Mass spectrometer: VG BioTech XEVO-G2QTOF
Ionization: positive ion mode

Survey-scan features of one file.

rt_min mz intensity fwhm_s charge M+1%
7.80 1003.574 1.7e2 3 - -
7.80 111.521 3.6e2 6 - -
7.80 1003.323 2.4e2 2 - -
7.80 149.933 1.7e2 3 - -
7.80 213.183 1.6e2 3 - -
7.80 128.951 1.5e2 9 - -
7.80 169.976 1.4e2 3 - -
7.81 281.250 2.4e2 2 - -
7.81 163.042 1.6e2 4 - -
7.81 453.251 2.1e2 2 - -
7.81 434.241 1.8e2 2 - -
7.82 224.166 1.7e2 4 - -
7.82 223.990 1.4e2 4 - -
7.83 128.105 1.8e2 4 - -
7.83 195.990 1.2e2 3 - -
7.84 140.996 1.5e2 2 - -
7.84 295.221 1.4e2 2 - -
7.84 131.533 1.2e2 6 - -
7.84 132.531 1.2e2 3 - -
7.84 532.331 1.2e2 2 - -
7.85 224.162 2.4e2 2 - -
7.85 113.017 1.9e2 5 - -
7.85 163.148 1.3e2 2 - -
7.86 90.505 3.2e2 4 - -
7.86 169.981 1.5e2 3 - -
7.86 156.989 1.5e2 2 - -
7.86 160.094 1.3e2 4 - -
7.86 153.128 1.8e2 2 - -
7.86 281.251 1.4e2 4 - -
7.87 186.985 1.3e2 3 - -
7.87 94.045 1.3e2 2 - -
7.87 223.986 1.3e2 10 - -
7.87 197.159 1.2e2 2 - -
7.88 433.236 2.9e2 5 - -
7.88 163.039 2.1e2 6 - -
7.88 113.015 1.7e2 2 - -
7.88 139.990 1.7e2 8 - -
7.88 190.958 1.6e2 4 - -
7.88 295.226 1.3e2 4 - -
7.88 141.980 1.2e2 4 - -
7.88 148.062 1.2e2 4 - -
7.88 102.034 1.5e2 3 - -
7.88 130.051 1.4e2 4 - -
7.89 253.217 1.6e2 3 - -
7.89 140.994 1.2e2 4 - -
7.90 525.228 1.4e2 7 - -
7.93 128.108 1.2e2 10 - -
7.94 514.311 3.0e2 6 - -
7.94 487.268 2.0e2 5 - -
7.94 327.196 1.3e2 5 - -
7.94 258.627 1.2e2 6 - -
7.95 170.086 4.7e2 5 - -
7.95 276.604 2.6e2 6 - -
7.95 274.609 1.8e2 7 - -
7.95 502.310 1.2e2 5 - -
7.97 297.118 4.5e2 5 2 42
7.97 493.256 3.1e2 5 - -
7.97 959.543 2.3e2 5 - -
7.97 275.632 2.2e2 6 - -
7.97 157.101 2.0e2 5 - -
7.97 924.523 1.9e2 4 - -
7.97 266.619 1.8e2 4 - -
7.99 959.579 3.3e2 5 - -
7.99 281.260 1.3e2 7 - -
8.00 517.334 3.9e2 6 - -
8.02 472.308 2.5e2 3 - -
8.02 437.279 2.4e2 4 - -
8.03 142.122 4.0e2 9 - -
8.03 163.038 2.1e2 3 - -
8.03 455.281 2.0e2 3 - -
8.06 110.021 4.8e2 2 - -
8.06 158.962 3.5e2 7 - -
8.06 102.032 2.7e2 3 - -
8.06 297.240 1.5e2 4 - -
8.06 160.098 1.2e2 4 - -
8.06 186.982 2.1e2 2 - -
8.07 139.988 2.5e2 6 - -
8.07 297.245 1.6e2 3 - -
8.07 279.225 1.3e2 1 - -
8.07 269.210 1.2e2 3 - -
8.07 158.967 1.8e2 3 - -
8.07 147.932 1.7e2 6 - -
8.07 251.202 1.5e2 4 - -
8.07 281.248 2.9e2 4 - -
8.07 128.951 1.6e2 3 - -
8.08 190.960 1.3e2 1 - -
8.08 112.519 2.1e2 3 - -
8.08 213.183 1.6e2 1 - -
8.08 183.078 1.2e2 2 - -
8.08 227.199 1.2e2 4 - -
8.09 224.165 2.1e2 2 - -
8.09 435.255 1.2e2 1 - -
8.09 130.050 2.0e2 2 - -
8.09 128.106 1.3e2 2 - -
8.09 184.987 4.3e2 6 - -
8.09 169.977 2.2e2 2 - -
8.10 156.993 1.7e2 3 - -
8.10 223.988 1.6e2 2 - -
8.11 90.505 2.8e2 2 - -
8.11 131.532 1.7e2 4 - -
8.11 158.963 3.2e2 2 - -
8.12 450.234 3.6e2 5 - -
8.12 281.251 3.3e2 2 - -
8.12 295.229 1.7e2 3 - -
8.13 186.979 2.0e2 4 - -
8.13 153.125 2.0e2 5 - -
8.13 102.033 1.5e2 4 - -
8.13 431.227 2.3e2 2 - -
8.13 419.263 2.1e2 1 - -
8.14 437.274 3.4e2 2 - -
8.14 472.309 1.4e2 2 - -
8.15 142.124 3.0e2 4 - -
8.15 514.322 2.4e2 1 - -
8.15 437.267 3.4e2 5 1 18
8.15 224.166 2.1e2 3 - -
8.15 471.289 2.0e2 2 - -
8.15 223.990 1.9e2 8 - -
8.15 468.243 1.4e2 2 - -
8.15 432.226 1.3e2 2 - -
8.15 498.321 5.0e2 6 - -
8.15 90.506 2.4e2 3 - -
8.16 190.959 1.2e2 5 - -
8.16 267.172 3.8e2 2 - -
8.16 169.086 2.8e2 6 - -
8.16 433.233 1.8e2 6 - -
8.17 417.244 2.6e2 5 - -
8.17 469.252 2.4e2 5 - -
8.17 499.318 1.7e2 1 - -
8.17 391.269 1.3e2 5 - -
8.18 407.220 2.9e2 4 - -
8.18 436.266 2.7e2 4 - -
8.18 507.229 1.6e2 5 - -
8.18 160.095 1.4e2 5 - -
8.18 569.315 1.3e2 5 - -
8.19 507.211 3.8e2 5 1 45
8.19 451.248 3.1e2 4 - -
8.19 391.257 1.7e2 4 1 35
8.19 471.283 1.3e2 5 - -
8.19 233.188 5.0e2 4 - -
8.19 507.217 4.8e2 5 1 35
8.19 491.227 4.5e2 4 - -
8.19 113.016 2.5e2 5 - -
8.19 128.108 1.5e2 5 - -
8.19 188.964 1.4e2 5 - -
8.22 525.248 4.4e2 3 - -
8.22 469.281 3.1e2 4 - -
8.22 515.332 2.5e2 4 - -
8.22 215.177 2.3e2 3 - -
8.23 224.166 1.6e2 3 - -
8.23 514.324 3.5e2 2 - -
8.23 110.018 2.9e2 4 - -
8.23 186.981 2.2e2 3 - -
8.23 185.154 1.2e2 6 - -
8.23 139.990 2.2e2 3 - -
8.23 141.982 1.7e2 1 - -
8.24 163.038 2.3e2 3 - -
8.24 269.195 1.9e2 3 - -
8.24 188.953 1.2e2 4 - -
8.24 449.233 1.2e2 1 - -
8.24 131.533 1.8e2 2 - -
8.25 269.187 2.9e2 2 - -
8.25 281.247 2.6e2 6 - -
8.25 491.229 1.6e2 1 - -
8.25 186.957 1.5e2 4 - -
8.25 123.079 1.2e2 1 - -
8.25 128.951 1.2e2 4 - -
8.25 279.228 1.4e2 3 - -
8.25 223.982 1.2e2 2 - -
8.25 158.961 3.7e2 8 - -
8.25 455.275 2.7e2 2 - -
8.25 470.298 2.3e2 3 - -
8.25 499.322 1.8e2 1 - -
8.25 102.033 1.4e2 3 - -
8.25 519.351 1.3e2 2 - -
8.26 483.238 2.1e2 3 - -
8.26 176.091 1.3e2 2 - -
8.26 471.269 1.2e2 1 - -
8.26 186.980 2.8e2 2 - -
8.27 163.043 1.5e2 2 - -
8.27 251.202 1.4e2 3 - -
8.27 268.174 1.3e2 2 - -
8.27 139.987 3.0e2 3 - -
8.27 112.520 2.2e2 8 - -
8.28 171.101 3.8e2 4 1 18
8.28 267.173 3.5e2 5 - -
8.28 184.988 3.1e2 2 - -
8.28 453.259 2.2e2 1 - -
8.28 156.990 1.8e2 4 - -
8.28 213.185 1.2e2 1 - -
8.28 142.121 3.5e2 11 - -
8.28 511.249 2.9e2 3 - -
8.28 149.930 2.4e2 3 - -
8.28 141.984 1.8e2 3 - -
8.28 490.301 1.7e2 3 - -
8.29 437.258 1.9e2 1 - -
8.29 227.200 1.6e2 5 - -
8.29 435.240 1.4e2 1 - -
8.29 471.284 1.2e2 1 - -
8.29 381.078 1.2e2 1 - -
8.29 491.216 1.6e2 3 1 52
8.29 437.277 2.9e2 1 - -
8.29 265.160 1.5e2 2 - -
8.30 455.279 1.8e2 1 - -
8.30 518.331 1.3e2 2 - -
8.30 171.149 1.2e2 2 - -
8.30 112.517 2.0e2 5 - -
8.31 498.321 1.6e2 3 - -
8.31 111.521 3.6e2 4 - -
8.31 141.981 1.3e2 2 - -
8.31 169.090 1.4e2 4 - -
8.31 156.968 1.2e2 2 - -
8.32 224.165 2.4e2 4 - -
8.32 199.171 2.0e2 4 - -
8.32 153.123 1.2e2 6 - -
8.32 281.246 2.7e2 3 - -
8.32 147.930 2.1e2 1 - -
8.32 419.253 1.2e2 2 - -
8.33 111.117 1.9e2 2 - -
8.33 293.211 1.8e2 1 - -
8.33 158.961 5.0e2 1 - -
8.33 437.268 1.6e2 3 - -
8.34 223.989 2.3e2 1 - -
8.34 279.227 2.1e2 5 - -
8.34 195.993 1.6e2 2 - -
8.35 224.160 1.9e2 2 - -
8.35 297.248 1.8e2 2 - -
8.35 91.505 1.5e2 2 - -
8.35 148.060 1.4e2 7 - -
8.36 186.956 2.0e2 2 - -
8.36 186.985 1.5e2 2 - -
8.36 165.982 1.2e2 5 - -
8.36 130.050 1.5e2 4 - -
8.36 169.082 1.4e2 3 - -
8.36 367.156 2.6e2 3 - -
8.36 354.276 2.3e2 4 - -
8.36 335.199 1.4e2 3 - -
8.36 694.403 1.2e2 5 - -
8.37 190.955 1.5e2 3 - -
8.37 325.236 1.4e2 4 - -
8.39 335.256 2.2e2 2 - -
8.39 188.957 1.5e2 3 - -
8.39 354.262 1.5e2 2 - -
8.39 368.151 1.3e2 3 - -
8.40 261.225 2.0e2 4 - -
8.40 156.990 1.2e2 3 - -
8.40 367.148 3.1e2 4 - -
8.41 516.339 1.3e2 3 - -
8.41 659.355 1.2e2 1 - -
8.41 169.084 2.7e2 1 - -
8.41 516.328 2.3e2 3 1 38
8.41 267.179 1.6e2 4 - -
8.41 141.985 1.2e2 3 - -
8.41 142.125 3.3e2 5 - -
8.42 130.048 4.1e2 1 - -
8.42 488.301 1.9e2 2 - -
8.42 91.504 1.7e2 6 - -
8.42 182.962 1.6e2 2 - -
8.42 94.044 1.3e2 1 - -
8.43 190.958 2.9e2 2 - -
8.43 265.161 1.9e2 2 - -
8.43 335.196 1.6e2 3 - -
8.43 165.983 1.2e2 1 - -
8.43 158.959 3.6e2 2 - -
8.43 186.983 2.8e2 2 - -
8.43 182.986 1.8e2 3 - -
8.43 130.051 2.2e2 2 - -
8.43 128.106 1.4e2 9 - -
8.44 509.236 1.7e2 1 - -
8.44 147.076 1.4e2 1 - -
8.44 111.521 3.5e2 3 - -
8.44 110.020 2.8e2 7 - -
8.44 297.238 1.6e2 4 - -
8.45 112.518 2.7e2 8 - -
8.45 147.931 1.6e2 2 - -
8.45 169.083 1.5e2 2 - -
8.45 176.092 1.4e2 2 - -
8.45 163.041 1.9e2 2 - -
8.45 281.241 1.9e2 2 - -
8.46 224.168 2.7e2 1 - -
8.46 160.096 1.6e2 1 - -
8.46 188.961 1.2e2 1 - -
8.46 113.019 1.6e2 4 - -
8.46 267.196 1.3e2 1 - -
8.47 279.235 2.2e2 3 - -
8.47 418.247 2.6e2 4 - -
8.47 211.173 1.5e2 3 - -
8.48 169.087 1.3e2 2 - -
8.48 470.297 2.0e2 3 - -
8.48 297.236 1.5e2 2 - -
8.49 476.275 3.6e2 3 - -
8.49 491.221 3.2e2 3 - -
8.49 102.034 1.4e2 4 - -
8.49 227.201 1.9e2 2 - -
8.49 436.262 1.9e2 2 - -
8.49 484.306 1.7e2 3 - -
8.49 184.985 4.3e2 9 - -
8.49 113.016 1.3e2 2 - -
8.50 297.245 1.7e2 1 - -
8.50 281.244 2.6e2 1 - -
8.50 519.331 2.5e2 1 - -
8.50 130.051 1.6e2 2 - -
8.50 171.146 1.2e2 2 - -
8.50 139.987 3.8e2 9 - -
8.50 153.127 1.2e2 2 - -
8.51 476.265 1.7e2 1 - -
8.51 335.200 1.5e2 4 - -
8.51 499.319 1.5e2 3 - -
8.52 435.255 3.3e2 2 - -
8.52 455.278 1.3e2 2 - -
8.52 113.015 1.8e2 1 - -
8.53 181.123 3.0e2 5 - -
8.53 435.238 1.5e2 1 - -
8.53 267.174 4.5e2 4 1 25
8.53 156.991 1.4e2 3 - -
8.54 148.058 1.4e2 5 - -
8.54 182.957 1.2e2 4 - -
8.54 195.994 2.4e2 3 - -
8.54 223.992 1.9e2 3 - -
8.54 471.294 1.7e2 3 - -
8.57 281.251 1.9e2 4 - -
8.57 564.402 1.8e2 3 - -
8.57 158.958 3.1e2 3 - -
8.57 147.931 1.9e2 3 - -
8.58 335.201 1.5e2 2 - -
8.58 113.017 3.0e2 4 - -
8.58 90.502 1.3e2 1 - -
8.58 188.960 1.3e2 6 - -
8.58 142.119 2.0e2 7 - -
8.58 131.533 1.5e2 2 - -
8.59 261.220 1.2e2 1 - -
8.60 353.260 2.4e2 1 - -
8.60 102.033 1.7e2 3 - -
8.60 142.123 4.7e2 5 1 16
8.60 353.269 2.1e2 3 - -
8.60 139.986 2.9e2 2 - -
8.60 281.240 1.5e2 2 - -
8.61 224.167 2.2e2 5 - -
8.61 469.271 1.4e2 1 - -
8.61 149.928 1.3e2 2 - -
8.61 267.173 1.4e2 1 - -
8.62 469.250 1.8e2 2 - -
8.62 182.984 1.4e2 1 - -
8.62 140.991 1.2e2 3 - -
8.62 110.020 1.8e2 1 - -
8.62 128.107 1.5e2 3 - -
8.62 297.236 1.4e2 3 - -
8.62 190.956 1.4e2 1 - -
8.62 156.987 1.4e2 3 - -
8.62 140.996 1.3e2 1 - -
8.63 224.164 1.8e2 2 - -
8.63 160.095 1.6e2 1 - -
8.63 223.993 1.6e2 1 - -
8.63 131.534 2.0e2 2 - -
8.64 158.961 2.8e2 1 - -
8.64 149.927 1.3e2 1 - -
8.64 186.980 2.2e2 3 - -
8.64 141.982 1.8e2 12 - -
8.64 190.953 1.2e2 1 - -
8.64 91.503 3.1e2 2 - -
8.64 227.198 1.5e2 2 - -
8.64 90.509 1.5e2 2 - -
8.65 112.519 2.3e2 2 - -
8.65 130.050 2.4e2 3 - -
8.65 113.016 2.3e2 4 - -
8.65 169.085 1.9e2 4 - -
8.65 156.990 1.3e2 1 - -
8.66 163.038 1.7e2 4 - -
8.66 139.986 3.9e2 3 - -
8.66 279.235 2.5e2 7 - -
8.66 281.248 2.4e2 2 - -
8.66 195.992 1.2e2 2 - -
8.66 188.961 1.2e2 2 - -
8.66 493.234 1.3e2 2 - -
8.67 223.986 1.5e2 2 - -
8.67 476.278 1.5e2 2 - -
8.67 142.122 4.5e2 6 - -
8.68 140.993 1.6e2 3 - -
8.68 157.999 1.3e2 3 - -
8.68 469.263 2.4e2 3 - -
8.68 190.955 1.5e2 2 - -
8.69 437.274 4.4e2 3 1 45
8.69 113.016 2.4e2 1 - -
8.69 128.107 1.4e2 4 - -
8.69 131.534 1.2e2 2 - -
8.69 184.985 4.9e2 10 - -
8.69 163.040 2.6e2 2 - -
8.69 455.279 1.5e2 6 - -
8.70 518.322 2.9e2 2 - -
8.70 469.244 1.5e2 2 - -
8.70 472.306 1.4e2 3 - -
8.70 224.162 2.4e2 1 - -
8.70 186.983 2.2e2 2 - -
8.70 169.085 1.7e2 2 - -
8.70 153.125 1.6e2 6 - -
8.70 102.035 1.2e2 4 - -
8.71 297.242 3.4e2 1 - -
8.71 469.255 1.9e2 3 - -
8.71 158.959 2.1e2 4 - -
8.71 147.933 1.4e2 3 - -
8.71 437.257 3.2e2 3 - -
